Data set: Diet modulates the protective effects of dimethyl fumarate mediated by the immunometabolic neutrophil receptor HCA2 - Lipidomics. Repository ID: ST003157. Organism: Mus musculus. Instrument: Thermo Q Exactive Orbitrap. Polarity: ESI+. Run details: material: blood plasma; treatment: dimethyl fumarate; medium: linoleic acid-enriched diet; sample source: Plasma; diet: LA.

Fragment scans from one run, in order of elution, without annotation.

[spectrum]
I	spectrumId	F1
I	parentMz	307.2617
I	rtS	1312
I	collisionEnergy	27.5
#ProductMz, RA
307.2661, 999
81.0704, 989
91.9520, 881
95.0860, 704
180.1591, 592
214.1102, 539
154.9250, 467

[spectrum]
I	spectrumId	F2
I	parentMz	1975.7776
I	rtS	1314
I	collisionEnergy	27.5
#ProductMz, RA
673.5916, 999
369.3524, 507
305.2459, 366
674.5959, 253
370.3560, 232
371.3596, 114
161.1329, 67
147.1173, 66
306.2495, 37
243.2110, 35
175.1487, 34
149.1330, 30

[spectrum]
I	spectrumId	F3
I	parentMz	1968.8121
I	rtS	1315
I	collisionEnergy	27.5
#ProductMz, RA
369.3525, 999
161.1329, 121
370.3575, 100
147.1166, 96
135.1168, 78
175.1483, 64
215.1801, 60
243.2117, 48
1563.4902, 45
259.2433, 36
233.2265, 35
203.1792, 34
189.1642, 34
1224.3022, 33
881.8625, 33
257.2275, 32

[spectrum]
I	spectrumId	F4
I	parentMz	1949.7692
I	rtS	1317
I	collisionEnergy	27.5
#ProductMz, RA
673.5916, 999
305.2459, 410
369.3526, 339
674.5953, 261
370.3558, 194
371.3586, 85
161.1330, 54
647.5768, 44
147.1173, 41
135.1174, 38

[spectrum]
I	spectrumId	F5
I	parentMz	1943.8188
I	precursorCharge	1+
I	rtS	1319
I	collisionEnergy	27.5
#ProductMz, RA
369.3528, 999
370.3559, 122
161.1330, 94
147.1172, 90
135.1172, 61
175.1487, 57
243.2114, 57
149.1329, 41
233.2270, 37
257.2271, 35
287.2740, 35
259.2429, 34
189.1645, 33
215.1800, 33
203.1801, 31

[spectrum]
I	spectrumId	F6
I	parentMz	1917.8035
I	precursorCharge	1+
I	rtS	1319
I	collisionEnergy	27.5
#ProductMz, RA
369.3526, 999
370.3556, 146
161.1329, 107
147.1172, 103
135.1172, 69
243.2112, 61
175.1486, 57
149.1329, 43
259.2426, 43
215.1798, 38
233.2271, 38
189.1643, 37
287.2740, 36
257.2270, 34
203.1799, 33

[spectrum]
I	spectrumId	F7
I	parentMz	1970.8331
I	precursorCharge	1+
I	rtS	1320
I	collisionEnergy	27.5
#ProductMz, RA
369.3525, 999
370.3556, 136
147.1172, 109
161.1330, 102
243.2113, 57
175.1487, 57
149.1328, 45
203.1801, 39
233.2274, 38
215.1803, 37
259.2430, 32
257.2274, 32
189.1641, 32
287.2736, 31

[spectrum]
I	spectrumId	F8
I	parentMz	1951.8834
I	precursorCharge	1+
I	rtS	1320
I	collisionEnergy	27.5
#ProductMz, RA
369.3526, 999
674.5950, 294
673.5917, 275
370.3557, 196
305.2458, 168
675.6004, 142
147.1173, 122
161.1330, 112
135.1172, 72
175.1487, 60
306.2491, 55
243.2113, 55
149.1329, 50
287.2737, 44
259.2424, 44
215.1804, 40
257.2269, 38
189.1648, 38

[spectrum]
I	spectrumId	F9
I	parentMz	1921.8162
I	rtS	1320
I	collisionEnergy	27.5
#ProductMz, RA
369.3525, 999
370.3558, 736
371.3600, 218
147.1172, 146
161.1330, 142
135.1172, 104
175.1487, 83
243.2111, 79
149.1330, 69
233.2270, 57
287.2742, 52
215.1798, 49
203.1803, 48
257.2272, 47
189.1642, 47
259.2430, 47
162.1363, 42
247.2428, 38

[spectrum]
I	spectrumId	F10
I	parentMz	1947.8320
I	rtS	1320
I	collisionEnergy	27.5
#ProductMz, RA
369.3526, 999
370.3558, 695
371.3601, 204
161.1330, 155
147.1173, 134
135.1172, 115
243.2114, 77
175.1487, 74
149.1332, 70
259.2428, 62
233.2267, 50
215.1800, 48
189.1640, 48
257.2266, 43
203.1799, 42
247.2426, 39
287.2744, 38
162.1364, 38

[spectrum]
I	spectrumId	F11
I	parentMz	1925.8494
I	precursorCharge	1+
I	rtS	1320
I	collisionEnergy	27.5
#ProductMz, RA
369.3525, 999
674.5952, 414
673.5914, 293
370.3557, 198
675.6009, 190
305.2457, 189
161.1330, 118
147.1173, 110
648.5797, 96
647.5770, 95
135.1171, 72
306.2491, 72
279.2297, 72
243.2112, 59
175.1488, 54
676.6082, 44
259.2427, 42
149.1328, 39

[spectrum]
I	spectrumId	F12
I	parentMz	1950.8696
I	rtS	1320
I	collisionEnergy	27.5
#ProductMz, RA
673.5912, 999
369.3525, 869
674.5950, 684
305.2459, 510
675.6005, 161
306.2494, 104
161.1330, 96
370.3562, 90
147.1172, 88
135.1173, 59
243.2115, 54
175.1485, 51
647.5758, 43
149.1331, 40
203.1802, 38
279.2298, 38
189.1650, 36
287.2731, 35

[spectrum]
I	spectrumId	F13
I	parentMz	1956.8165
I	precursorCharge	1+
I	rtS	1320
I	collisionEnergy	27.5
#ProductMz, RA
673.5919, 999
680.6358, 803
369.3528, 520
305.2460, 396
312.2898, 358
674.5916, 232
681.6376, 224
370.3568, 177
161.1332, 83
313.2936, 71
680.7433, 68
1696.3910, 66
1652.7592, 61
135.1172, 57
783.8245, 56
895.2498, 48
147.1167, 47
371.3608, 46

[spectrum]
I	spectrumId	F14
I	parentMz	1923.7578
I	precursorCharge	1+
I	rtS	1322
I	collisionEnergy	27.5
#ProductMz, RA
673.5916, 999
305.2458, 373
674.5953, 290
647.5762, 257
369.3528, 216
279.2301, 120
370.3556, 119
648.5819, 60
371.3625, 48
161.1331, 36
147.1173, 34
135.1172, 32
306.2502, 32

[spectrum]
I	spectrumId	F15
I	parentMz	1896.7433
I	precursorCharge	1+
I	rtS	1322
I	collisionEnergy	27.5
#ProductMz, RA
647.5757, 999
279.2304, 549
648.5801, 292
369.3517, 177
688.6005, 115
370.3556, 74
280.2337, 46
161.1324, 44
320.2562, 44
371.3599, 37
147.1166, 33

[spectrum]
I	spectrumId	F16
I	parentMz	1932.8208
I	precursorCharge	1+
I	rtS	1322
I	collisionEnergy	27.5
#ProductMz, RA
369.3526, 999
370.3560, 179
161.1329, 129
383.3682, 119
147.1174, 116
681.6391, 88
680.6386, 80
135.1170, 71
243.2112, 69
175.1488, 59
233.2269, 52
189.1638, 48
203.1799, 48
257.2274, 44
215.1804, 42
149.1327, 42
287.2739, 37
259.2428, 33

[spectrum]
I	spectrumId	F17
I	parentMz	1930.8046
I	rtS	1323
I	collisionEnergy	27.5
#ProductMz, RA
680.6350, 999
369.3532, 758
312.2900, 457
681.6442, 301
370.3570, 265
647.5760, 198
279.2299, 135
161.1324, 124
147.1173, 113
135.1166, 93
648.5803, 88
371.3624, 82
1241.6930, 73
882.4827, 63
372.2394, 59
265.8015, 55
178.5520, 46
243.2114, 44

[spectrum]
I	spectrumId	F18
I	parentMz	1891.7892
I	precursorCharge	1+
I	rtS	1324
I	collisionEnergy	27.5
#ProductMz, RA
369.3527, 999
370.3555, 171
161.1329, 108
147.1173, 100
135.1175, 66
243.2116, 53
175.1488, 52
215.1794, 44
203.1798, 35
149.1326, 34
257.2271, 32
259.2434, 31

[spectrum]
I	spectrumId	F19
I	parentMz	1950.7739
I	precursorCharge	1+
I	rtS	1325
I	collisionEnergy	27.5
#ProductMz, RA
673.5914, 999
674.5957, 554
369.3528, 510
305.2461, 422
675.6050, 220
370.3559, 135
306.2491, 71
647.5770, 69
147.1168, 65
161.1329, 52
371.3628, 45
243.2107, 40
648.5798, 39
673.4167, 36
135.1167, 34
279.2302, 34
219.2118, 32
1299.5160, 31

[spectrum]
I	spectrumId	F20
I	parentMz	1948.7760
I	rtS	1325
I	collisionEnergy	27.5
#ProductMz, RA
369.3527, 999
673.5911, 883
370.3560, 553
305.2457, 296
161.1328, 185
371.3613, 175
671.5776, 159
147.1176, 133
135.1169, 122
149.1325, 110
243.2112, 81
672.5803, 81
287.2731, 80
189.1641, 71
175.1484, 70
674.6024, 60
397.3823, 59
259.2426, 54

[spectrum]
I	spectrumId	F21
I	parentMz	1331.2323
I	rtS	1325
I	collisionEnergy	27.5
#ProductMz, RA
369.3535, 999
91.9511, 868
680.6362, 693
673.5909, 462
305.2447, 292
147.1169, 242
135.1170, 169
1319.0760, 167
708.6453, 161
370.3549, 159
1112.6534, 156
161.1330, 146
186.0775, 145
349.3430, 123

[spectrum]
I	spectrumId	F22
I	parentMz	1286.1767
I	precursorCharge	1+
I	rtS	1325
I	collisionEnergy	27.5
#ProductMz, RA
91.9496, 999
661.5924, 987
647.5703, 682
369.3522, 620
279.2303, 429
293.2461, 395
637.8467, 269
846.2556, 214
464.7996, 213
769.0327, 206
283.8479, 204
235.1794, 177

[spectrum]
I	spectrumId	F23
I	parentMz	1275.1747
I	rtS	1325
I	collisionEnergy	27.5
#ProductMz, RA
369.3534, 999
91.9493, 937
649.5794, 810
647.5729, 695
650.5925, 672
91.9546, 656
648.5823, 637
279.2305, 527
1115.5793, 461
1155.3885, 452
796.0269, 359
263.2630, 353
173.1308, 349
193.0715, 305
125.0748, 300

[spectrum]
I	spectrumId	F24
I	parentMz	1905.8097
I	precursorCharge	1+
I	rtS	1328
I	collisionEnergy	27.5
#ProductMz, RA
369.3523, 999
370.3544, 247
1198.9487, 161
161.1328, 144
147.1168, 109
830.9172, 104
386.1601, 90
414.7155, 85
240.3047, 84
248.4802, 76
177.8959, 75
225.6150, 73
238.7190, 68
165.1627, 62
135.1169, 58

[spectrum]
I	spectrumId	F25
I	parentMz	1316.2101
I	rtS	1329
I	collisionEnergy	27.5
#ProductMz, RA
369.3537, 999
91.9547, 559
91.9481, 552
370.3557, 421
175.1481, 238
147.1176, 226
342.3547, 186
109.8723, 179
109.1012, 169
223.9274, 162
189.2159, 159
230.8963, 158
155.0966, 157

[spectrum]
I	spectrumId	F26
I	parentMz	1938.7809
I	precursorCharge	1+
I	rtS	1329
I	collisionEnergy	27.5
#ProductMz, RA
673.5916, 999
674.5956, 819
369.3526, 815
305.2466, 622
1466.0463, 261
293.2484, 253
600.5584, 221
303.3685, 212
265.5329, 198
166.8770, 162
239.0128, 158
137.8235, 117

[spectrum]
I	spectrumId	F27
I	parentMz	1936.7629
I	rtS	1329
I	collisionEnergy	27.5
#ProductMz, RA
369.3510, 999
673.5869, 990
370.3556, 469
305.2459, 350
371.3695, 332
680.7633, 239
821.0742, 228
676.9924, 220
671.5950, 218
671.7916, 211
570.5335, 209
147.1161, 197
248.0479, 167
301.2621, 154
135.1166, 143
163.0295, 133
151.1469, 109

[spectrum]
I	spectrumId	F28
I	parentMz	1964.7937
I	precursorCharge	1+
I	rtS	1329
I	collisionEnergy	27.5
#ProductMz, RA
673.5901, 999
369.3530, 555
674.6042, 338
305.2462, 313
675.6113, 265
1499.6906, 195
796.4315, 182
272.1108, 135
202.9301, 110
135.1156, 96
144.3043, 90

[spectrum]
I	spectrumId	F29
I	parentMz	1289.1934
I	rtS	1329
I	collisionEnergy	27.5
#ProductMz, RA
91.9492, 999
369.3526, 786
91.9556, 397
370.3557, 285
906.2825, 248
161.1342, 244
766.5345, 230
538.6466, 211
113.0919, 204
312.3152, 197

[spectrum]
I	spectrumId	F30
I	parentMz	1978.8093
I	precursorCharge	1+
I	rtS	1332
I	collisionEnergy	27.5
#ProductMz, RA
673.5941, 999
369.3539, 958
701.6226, 869
674.5969, 749
305.2459, 551
675.6068, 428
702.6315, 421
333.2770, 331
999.7247, 304
370.3576, 293
303.2336, 266
383.8643, 246
305.0769, 221
205.1979, 176
149.1331, 162
154.8923, 155

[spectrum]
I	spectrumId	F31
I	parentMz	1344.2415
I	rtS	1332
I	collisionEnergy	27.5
#ProductMz, RA
369.3523, 999
370.3551, 414
541.2748, 249
777.6039, 234
291.7697, 214
168.1321, 203
415.0206, 199
96.0883, 196
139.9921, 194

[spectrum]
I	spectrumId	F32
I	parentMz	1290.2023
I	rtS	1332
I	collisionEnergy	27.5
#ProductMz, RA
91.9544, 999
91.9479, 740
369.3527, 529
796.5815, 285
372.1829, 280
698.3167, 272
175.9688, 261
161.1322, 260
249.0462, 249
153.8972, 243

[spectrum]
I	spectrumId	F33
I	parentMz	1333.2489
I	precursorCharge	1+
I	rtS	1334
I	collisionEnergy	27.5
#ProductMz, RA
369.3535, 999
680.6303, 382
161.1334, 357
370.3588, 221
203.1806, 214
1295.8395, 212
501.7070, 208
243.2109, 205
821.2363, 203

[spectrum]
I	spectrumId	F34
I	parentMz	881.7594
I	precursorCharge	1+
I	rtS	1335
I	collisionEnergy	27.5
#ProductMz, RA
881.7523, 999
91.9520, 860
512.5285, 325
478.2401, 298
542.2833, 289
222.2560, 274
80.9867, 258
216.8441, 244

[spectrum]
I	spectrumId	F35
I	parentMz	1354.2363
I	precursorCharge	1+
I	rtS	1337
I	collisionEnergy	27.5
#ProductMz, RA
701.6234, 999
333.2768, 486
369.3517, 195
484.9088, 76
675.6016, 75
643.2842, 73
384.4000, 72
1007.8214, 72
135.1171, 63
250.2675, 57
133.8269, 51

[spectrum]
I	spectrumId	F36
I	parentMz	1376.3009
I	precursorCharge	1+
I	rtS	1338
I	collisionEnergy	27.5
#ProductMz, RA
369.3516, 999
1302.6719, 414
997.0669, 389
495.9551, 378
607.4044, 358
954.3546, 343
147.1168, 330
262.2859, 312
209.8855, 303
307.6665, 301
95.0953, 290
149.1572, 286
113.9044, 273

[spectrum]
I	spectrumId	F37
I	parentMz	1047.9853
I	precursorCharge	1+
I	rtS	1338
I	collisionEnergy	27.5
#ProductMz, RA
91.9496, 999
369.3527, 831
175.1480, 296
146.1017, 279
223.7997, 276
631.3796, 271
78.9740, 240

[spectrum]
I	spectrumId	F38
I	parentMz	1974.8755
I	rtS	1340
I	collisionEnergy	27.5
#ProductMz, RA
369.3525, 999
370.3553, 151
147.1174, 115
161.1331, 102
243.2109, 61
175.1481, 60
215.1800, 49
233.2267, 44
189.1636, 41
149.1322, 40
257.2277, 39
247.2424, 36
259.2424, 32
203.1798, 31

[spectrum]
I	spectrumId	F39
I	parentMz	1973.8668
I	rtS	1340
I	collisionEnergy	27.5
#ProductMz, RA
369.3525, 999
370.3560, 145
161.1331, 126
147.1167, 88
259.2428, 55
243.2114, 46
175.1484, 43
287.2757, 38
233.2272, 34
189.1646, 33
1071.5380, 31
643.6235, 31
543.9875, 31

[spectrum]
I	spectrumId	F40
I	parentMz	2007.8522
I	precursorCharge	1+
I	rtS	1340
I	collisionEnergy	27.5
#ProductMz, RA
701.6207, 999
333.2781, 401
675.6071, 311
702.6241, 256
369.3507, 225
1675.9716, 149
307.2633, 147
1408.0197, 144
487.4619, 123
516.2596, 114
429.8436, 106
481.1015, 105
205.2703, 93
245.5745, 82
176.3649, 79
150.4581, 72
149.7414, 66

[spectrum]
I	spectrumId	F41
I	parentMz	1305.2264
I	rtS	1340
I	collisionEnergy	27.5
#ProductMz, RA
91.9514, 999
369.3539, 871
161.1334, 228
370.3550, 222
985.1071, 184
1267.2893, 170
337.2039, 164
860.7601, 159
352.1985, 152
1096.2485, 143
211.9460, 134
216.0223, 131
97.1289, 127

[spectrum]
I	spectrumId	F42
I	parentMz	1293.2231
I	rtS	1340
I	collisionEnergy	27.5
#ProductMz, RA
369.3526, 999
91.9527, 799
161.1334, 234
804.2761, 182
1035.3081, 155
357.1244, 152
147.1171, 145
243.2121, 144
289.3077, 134
322.7206, 134
409.9824, 124
162.9864, 119
121.9946, 109

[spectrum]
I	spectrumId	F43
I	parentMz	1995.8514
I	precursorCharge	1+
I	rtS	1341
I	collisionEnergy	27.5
#ProductMz, RA
369.3536, 999
1864.3043, 683
1754.9741, 642
307.2654, 484
1327.9612, 480
578.4881, 450
344.4096, 417
249.5449, 396
178.5926, 268

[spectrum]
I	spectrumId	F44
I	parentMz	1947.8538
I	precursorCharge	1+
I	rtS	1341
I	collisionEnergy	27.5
#ProductMz, RA
369.3525, 999
370.3575, 171
147.1171, 106
161.1327, 99
1670.3607, 62
175.1489, 57
1260.2034, 56
526.0018, 52
475.5441, 49
149.1335, 48
243.2097, 48
547.1545, 46
518.7520, 45
522.3183, 44
233.2245, 43
616.2320, 41
135.1166, 39

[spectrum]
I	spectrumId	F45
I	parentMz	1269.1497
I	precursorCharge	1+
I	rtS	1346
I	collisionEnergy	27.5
#ProductMz, RA
91.9509, 999
1269.1436, 341
756.8312, 264
615.0106, 233
270.0377, 198
91.9559, 192
188.9892, 185

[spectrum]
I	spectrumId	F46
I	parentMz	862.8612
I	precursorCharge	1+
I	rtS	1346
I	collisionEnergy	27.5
#ProductMz, RA
91.9498, 999
97.1017, 876
444.9095, 665
469.2113, 601
91.9548, 588
257.9753, 587
85.1015, 580
532.6260, 568
679.8553, 563
308.9041, 533
83.0857, 513
201.9904, 500
75.0940, 444

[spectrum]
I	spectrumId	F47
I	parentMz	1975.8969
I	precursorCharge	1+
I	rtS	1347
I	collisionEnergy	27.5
#ProductMz, RA
369.3520, 999
1382.3468, 173
1448.2848, 160
869.0291, 153
1213.9515, 149
1033.3693, 135
1101.7123, 125
370.3550, 113
307.2591, 113
147.1166, 105
278.9004, 90
247.2425, 88
188.3554, 82
245.1335, 79

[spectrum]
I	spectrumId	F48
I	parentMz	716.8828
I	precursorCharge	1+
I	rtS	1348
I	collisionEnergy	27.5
#ProductMz, RA
91.9487, 999
91.9545, 972
240.9688, 663
704.0713, 634
226.9527, 518
664.1778, 515
364.3799, 506
425.8898, 506

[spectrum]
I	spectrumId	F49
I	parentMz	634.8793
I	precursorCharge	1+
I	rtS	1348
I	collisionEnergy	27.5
#ProductMz, RA
91.9515, 999
226.9521, 361
76.2827, 341
354.0745, 340
149.7413, 339
78.6021, 336
64.8430, 301
58.2671, 299
71.3061, 281
52.4776, 278
63.2703, 233

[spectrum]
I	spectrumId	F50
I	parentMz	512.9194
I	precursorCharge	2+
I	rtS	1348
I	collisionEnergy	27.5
#ProductMz, RA
91.9499, 999
667.8621, 567
98.0730, 554
440.5549, 541
101.8156, 491
88.2506, 486
126.9394, 475

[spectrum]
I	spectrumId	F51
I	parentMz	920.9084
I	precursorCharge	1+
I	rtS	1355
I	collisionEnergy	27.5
#ProductMz, RA
226.9520, 999
91.9491, 837
240.9688, 709
71.0859, 580
379.9012, 332
645.8002, 309
348.0717, 282
404.4193, 264

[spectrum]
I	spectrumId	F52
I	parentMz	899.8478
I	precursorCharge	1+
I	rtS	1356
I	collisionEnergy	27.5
#ProductMz, RA
899.8461, 999
91.9532, 294
414.7653, 116
411.1102, 112
276.8392, 111
262.8920, 110
80.9835, 87
63.0186, 83

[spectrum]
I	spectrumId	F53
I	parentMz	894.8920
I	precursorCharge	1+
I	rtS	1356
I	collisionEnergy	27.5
#ProductMz, RA
91.9509, 999
85.1015, 325
71.0859, 289
437.0701, 289
825.1245, 281
547.7647, 276

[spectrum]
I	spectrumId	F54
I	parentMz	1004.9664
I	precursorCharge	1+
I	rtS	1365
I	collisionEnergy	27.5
#ProductMz, RA
91.9511, 999
205.8929, 200
1002.5887, 190
846.2329, 187
987.6674, 186
320.3016, 173
400.4653, 171
75.8810, 138

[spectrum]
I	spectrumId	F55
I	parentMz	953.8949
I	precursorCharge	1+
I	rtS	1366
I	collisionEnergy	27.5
#ProductMz, RA
953.8893, 999
585.4879, 191
91.9489, 106
531.4269, 105
374.1477, 99
460.1746, 92
365.0625, 88
89.9888, 81
85.1188, 81

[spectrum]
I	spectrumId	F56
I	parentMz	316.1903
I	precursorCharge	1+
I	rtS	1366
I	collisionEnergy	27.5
#ProductMz, RA
316.1890, 999
152.0982, 31
256.2645, 29
158.9795, 28

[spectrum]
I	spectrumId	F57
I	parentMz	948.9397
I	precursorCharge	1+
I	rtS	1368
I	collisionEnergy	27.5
#ProductMz, RA
71.0859, 999
85.1015, 707
91.9481, 626
91.9537, 555
462.5475, 376
817.4059, 348
236.9946, 342
163.8012, 336
670.9775, 332
90.0666, 284

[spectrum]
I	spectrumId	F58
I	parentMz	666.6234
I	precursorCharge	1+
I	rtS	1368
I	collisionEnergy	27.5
#ProductMz, RA
91.9502, 999
276.3817, 200
158.3298, 195
56.7395, 185
102.3491, 174
104.7509, 173
117.9739, 173
182.4157, 166
58.7046, 143

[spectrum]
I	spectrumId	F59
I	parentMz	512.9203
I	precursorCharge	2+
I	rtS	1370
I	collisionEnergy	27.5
#ProductMz, RA
91.9502, 999
780.0753, 277
121.9689, 255
305.8531, 254
99.3611, 250
349.0018, 249
929.1425, 248
150.4288, 234
122.6465, 228
76.7336, 222
93.9667, 219

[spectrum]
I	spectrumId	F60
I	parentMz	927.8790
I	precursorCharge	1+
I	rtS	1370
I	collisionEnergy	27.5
#ProductMz, RA
927.8729, 999
559.4706, 461
91.9498, 439
641.5430, 130
220.2322, 123
239.1794, 117
174.0137, 103
146.0280, 100

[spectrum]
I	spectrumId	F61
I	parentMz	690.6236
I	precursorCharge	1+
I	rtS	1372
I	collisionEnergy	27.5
#ProductMz, RA
91.9481, 999
91.9538, 896
369.3541, 663
500.0440, 618
481.5313, 606
297.1268, 523
132.1657, 521
93.0374, 504
106.0109, 474
98.0303, 470

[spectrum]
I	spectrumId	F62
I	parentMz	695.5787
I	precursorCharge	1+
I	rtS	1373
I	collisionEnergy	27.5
#ProductMz, RA
327.2307, 999
695.5726, 827
91.9515, 617
337.7502, 219

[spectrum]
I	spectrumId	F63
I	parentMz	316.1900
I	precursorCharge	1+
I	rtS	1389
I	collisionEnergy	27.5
#ProductMz, RA
316.1896, 999
260.1267, 47
91.9511, 38
256.2647, 35
90.9923, 28
90.8838, 21
56.0728, 20

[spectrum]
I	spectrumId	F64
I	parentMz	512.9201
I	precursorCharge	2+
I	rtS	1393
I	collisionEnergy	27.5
#ProductMz, RA
91.9497, 999
905.0315, 593
91.9550, 509
137.4854, 480
302.5356, 470
91.3451, 462
109.9242, 457
77.0455, 451

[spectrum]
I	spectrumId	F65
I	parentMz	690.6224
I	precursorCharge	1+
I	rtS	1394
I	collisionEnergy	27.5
#ProductMz, RA
91.9499, 999
91.9549, 397
386.8883, 354
300.0693, 332
373.1179, 311
72.9941, 305

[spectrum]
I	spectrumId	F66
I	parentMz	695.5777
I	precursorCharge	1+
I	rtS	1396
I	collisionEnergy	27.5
#ProductMz, RA
327.2308, 999
91.9529, 638
695.5702, 579
181.9587, 209
87.0929, 192

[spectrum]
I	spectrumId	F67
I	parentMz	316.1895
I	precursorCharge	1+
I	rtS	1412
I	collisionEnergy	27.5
#ProductMz, RA
316.1894, 999
91.9514, 57
260.1258, 54
146.0296, 33

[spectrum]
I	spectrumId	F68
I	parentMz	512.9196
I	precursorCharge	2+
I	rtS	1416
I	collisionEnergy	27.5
#ProductMz, RA
91.9496, 999
858.8394, 536
290.5311, 519
501.6245, 466
240.9705, 464
380.0326, 460
88.6071, 440
359.1654, 429
91.9543, 419
99.1501, 410
77.1997, 377
79.1254, 367

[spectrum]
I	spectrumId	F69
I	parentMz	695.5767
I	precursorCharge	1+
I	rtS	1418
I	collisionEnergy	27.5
#ProductMz, RA
327.2296, 999
695.5733, 483
91.9544, 290
91.9485, 273
483.7849, 188
154.9726, 127
85.0576, 119
78.0566, 119

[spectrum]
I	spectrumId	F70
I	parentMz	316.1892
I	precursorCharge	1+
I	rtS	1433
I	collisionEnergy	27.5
#ProductMz, RA
316.1893, 999
260.1275, 49
91.9503, 45
155.0093, 25
66.0022, 24

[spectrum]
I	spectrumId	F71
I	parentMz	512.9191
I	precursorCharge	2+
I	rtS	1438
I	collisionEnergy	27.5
#ProductMz, RA
91.9490, 999
863.7590, 479
173.5447, 479
397.3425, 471
352.0740, 448
101.1189, 445
93.0660, 436
166.8649, 426
121.4469, 420
356.8579, 406

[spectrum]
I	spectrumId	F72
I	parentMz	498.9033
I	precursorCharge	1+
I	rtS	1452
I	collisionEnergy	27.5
#ProductMz, RA
91.9493, 999
91.9541, 816
296.3389, 723
226.9523, 650
346.8244, 645
309.2324, 566
63.9287, 562
171.2073, 554
94.0564, 532
78.1018, 489

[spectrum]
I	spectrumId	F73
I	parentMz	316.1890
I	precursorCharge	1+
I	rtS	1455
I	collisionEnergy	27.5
#ProductMz, RA
316.1892, 999
91.9510, 56
260.1266, 45
256.2658, 33
267.1403, 24

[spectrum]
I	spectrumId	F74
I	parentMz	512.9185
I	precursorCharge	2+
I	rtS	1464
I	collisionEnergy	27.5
#ProductMz, RA
91.9497, 999
783.7520, 727
301.9636, 678
239.1917, 672
242.5720, 592
72.3402, 558
74.3479, 539
72.3833, 510
